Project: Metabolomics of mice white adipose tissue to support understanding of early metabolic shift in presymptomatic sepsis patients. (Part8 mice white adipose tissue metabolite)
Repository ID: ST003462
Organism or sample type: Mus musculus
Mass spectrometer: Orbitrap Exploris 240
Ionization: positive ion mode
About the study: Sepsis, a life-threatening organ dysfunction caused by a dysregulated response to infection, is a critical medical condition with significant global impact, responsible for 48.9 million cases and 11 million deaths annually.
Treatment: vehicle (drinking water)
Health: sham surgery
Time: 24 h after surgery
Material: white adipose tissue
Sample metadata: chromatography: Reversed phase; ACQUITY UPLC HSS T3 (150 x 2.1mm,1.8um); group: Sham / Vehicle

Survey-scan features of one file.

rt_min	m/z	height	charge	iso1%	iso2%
13.98	491.309	7.3e4	-	-	-
13.98	612.468	6.7e4	-	-	-
13.99	181.987	7.0e4	-	-	-
14.00	253.946	6.9e4	-	-	-
14.00	127.112	6.8e4	-	-	-
14.01	632.277	2.4e5	-	-	-
14.01	139.112	7.9e4	-	-	-
14.01	313.310	7.4e4	-	-	-
14.02	187.133	7.8e4	-	-	-
14.02	89.964	6.4e4	-	-	-
14.03	650.307	1.0e5	-	-	-
14.03	394.352	7.6e4	-	-	-
14.03	446.801	7.0e4	-	-	-
14.03	671.236	6.9e4	-	-	-
14.05	452.395	2.9e5	1	31	-
14.05	469.295	7.3e4	-	-	-
14.05	331.889	6.6e4	-	-	-
14.06	315.134	9.3e4	-	-	-
14.06	517.778	8.5e4	-	-	-
14.06	359.352	7.1e4	-	-	-
14.06	158.962	6.9e4	-	-	-
14.06	332.289	6.4e4	-	-	-
14.06	467.301	6.4e4	-	-	-
14.08	303.289	2.4e5	-	-	-
14.08	320.316	7.8e4	-	-	-
14.08	213.185	7.3e4	-	-	-
14.08	287.269	7.1e4	-	-	-
14.08	163.075	6.4e4	-	-	-
14.09	654.259	5.6e5	1	30	-
14.09	391.342	9.0e4	-	-	-
14.09	528.768	7.6e4	-	-	-
14.09	420.405	7.1e4	-	-	-
14.09	177.956	7.0e4	-	-	-
14.09	518.813	6.3e4	-	-	-
14.10	408.368	2.1e5	-	-	-
14.10	364.342	1.7e5	-	-	-
14.10	361.222	8.0e4	-	-	-
14.10	319.284	6.9e4	-	-	-
14.10	244.227	6.8e4	-	-	-
14.10	608.385	6.3e4	-	-	-
14.11	518.369	1.4e5	-	-	-
14.11	193.970	9.5e4	-	-	-
14.11	568.442	7.2e4	-	-	-
14.11	369.384	7.2e4	-	-	-
14.11	196.126	7.1e4	-	-	-
14.11	119.086	7.1e4	-	-	-
14.11	230.890	6.5e4	-	-	-
14.12	649.303	3.2e5	-	-	-
14.12	701.410	6.7e4	-	-	-
14.12	489.315	6.2e4	-	-	-
14.13	670.233	2.5e5	-	-	-
14.13	347.315	1.3e5	-	-	-
14.13	760.463	7.2e4	-	-	-
14.13	215.126	6.9e4	-	-	-
14.13	477.803	6.7e4	-	-	-
14.13	143.107	6.5e4	-	-	-
14.13	180.102	6.5e4	-	-	-
14.14	103.075	8.7e4	-	-	-
14.14	96.044	7.9e4	-	-	-
14.14	511.328	6.5e4	-	-	-
14.14	168.102	6.4e4	-	-	-
14.15	297.279	1.6e5	-	-	-
14.15	565.855	7.5e4	-	-	-
14.15	357.300	7.3e4	-	-	-
14.15	192.008	6.4e4	-	-	-
14.17	434.852	7.0e4	-	-	-
14.17	88.022	6.1e4	-	-	-
14.18	213.160	8.0e4	-	-	-
14.18	467.301	7.7e4	-	-	-
14.18	154.123	6.9e4	-	-	-
14.18	193.159	6.3e4	-	-	-
14.19	548.452	2.0e5	-	-	-
14.19	379.282	9.4e4	-	-	-
14.19	653.407	7.8e4	-	-	-
14.19	524.416	6.8e4	-	-	-
14.20	631.393	8.4e4	-	-	-
14.20	633.280	6.7e4	-	-	-
14.20	439.379	6.6e4	-	-	-
14.20	380.337	6.4e4	-	-	-
14.20	93.070	6.4e4	-	-	-
14.20	313.310	6.2e4	-	-	-
14.21	185.154	6.9e4	-	-	-
14.21	269.174	6.3e4	-	-	-
14.22	579.361	8.6e4	-	-	-
14.22	609.881	7.9e4	-	-	-
14.22	163.075	6.9e4	-	-	-
14.22	549.455	6.5e4	-	-	-
14.22	267.231	6.4e4	-	-	-
14.22	347.125	6.3e4	-	-	-
14.23	230.183	8.0e4	-	-	-
14.23	719.702	7.4e4	-	-	-
14.23	348.311	6.5e4	-	-	-
14.23	106.086	6.4e4	-	-	-
14.25	564.359	7.5e4	-	-	-
14.25	114.055	7.5e4	-	-	-
14.25	513.416	7.1e4	-	-	-
14.25	528.768	6.9e4	-	-	-
14.25	135.102	6.4e4	-	-	-
14.27	380.301	6.2e4	-	-	-
14.28	595.371	7.9e4	-	-	-
